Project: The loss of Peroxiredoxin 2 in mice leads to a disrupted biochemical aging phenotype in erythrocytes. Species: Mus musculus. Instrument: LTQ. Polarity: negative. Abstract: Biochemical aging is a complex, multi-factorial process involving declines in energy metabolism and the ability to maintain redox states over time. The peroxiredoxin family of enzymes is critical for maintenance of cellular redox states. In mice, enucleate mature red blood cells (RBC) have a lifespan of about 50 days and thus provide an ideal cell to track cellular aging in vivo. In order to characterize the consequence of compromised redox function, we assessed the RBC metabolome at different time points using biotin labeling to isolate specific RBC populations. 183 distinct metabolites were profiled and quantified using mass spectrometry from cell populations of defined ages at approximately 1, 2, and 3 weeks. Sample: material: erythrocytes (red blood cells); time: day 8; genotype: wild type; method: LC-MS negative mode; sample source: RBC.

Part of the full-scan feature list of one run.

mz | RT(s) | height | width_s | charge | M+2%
502.1 | 380 | 2.7e3 | 7 | - | -
238.2 | 380 | 2.4e3 | 8 | - | -
396.6 | 380 | 2.4e3 | 3 | - | -
468.3 | 380 | 1.4e3 | 3 | - | -
535.5 | 380 | 1.4e3 | 3 | - | -
452.5 | 380 | 1.4e3 | 2 | - | -
572.8 | 380 | 1.2e3 | 2 | - | -
499.7 | 380 | 1.2e3 | 3 | - | -
643.1 | 380 | 9.9e2 | 2 | - | -
418.4 | 381 | 5.5e3 | 6 | - | -
111.2 | 381 | 4.4e3 | 5 | - | -
524.2 | 381 | 3.0e3 | 4 | - | -
378.0 | 381 | 2.7e3 | 7 | - | -
491.0 | 381 | 2.5e3 | 2 | 1 | -
456.6 | 381 | 2.4e3 | 10 | - | -
482.3 | 381 | 2.1e3 | 5 | - | -
355.9 | 381 | 2.1e3 | 3 | - | -
414.7 | 381 | 2.0e3 | 5 | - | -
240.0 | 381 | 1.8e3 | 3 | - | -
308.2 | 381 | 1.8e3 | 4 | - | -
586.6 | 381 | 1.8e3 | 2 | - | -
457.6 | 381 | 1.6e3 | 3 | - | -
585.9 | 381 | 1.4e3 | 3 | - | -
402.3 | 381 | 1.3e3 | 1 | - | -
498.1 | 381 | 1.0e3 | 3 | - | -
250.7 | 381 | 9.3e3 | 10 | - | -
273.1 | 381 | 3.7e3 | 5 | - | -
365.3 | 381 | 3.4e3 | 3 | - | -
376.7 | 381 | 2.9e3 | 3 | - | -
564.6 | 381 | 2.6e3 | 5 | - | -
606.7 | 381 | 2.2e3 | 3 | - | -
326.4 | 381 | 1.8e3 | 5 | - | -
471.6 | 381 | 1.7e3 | 3 | - | -
337.2 | 381 | 1.5e3 | 5 | - | -
405.5 | 381 | 1.4e3 | 3 | - | -
384.3 | 381 | 1.3e3 | 3 | - | -
692.3 | 381 | 1.3e3 | 2 | - | -
463.8 | 381 | 1.1e3 | 4 | - | -
522.0 | 381 | 1.0e3 | 4 | - | -
328.7 | 381 | 4.4e3 | 3 | - | -
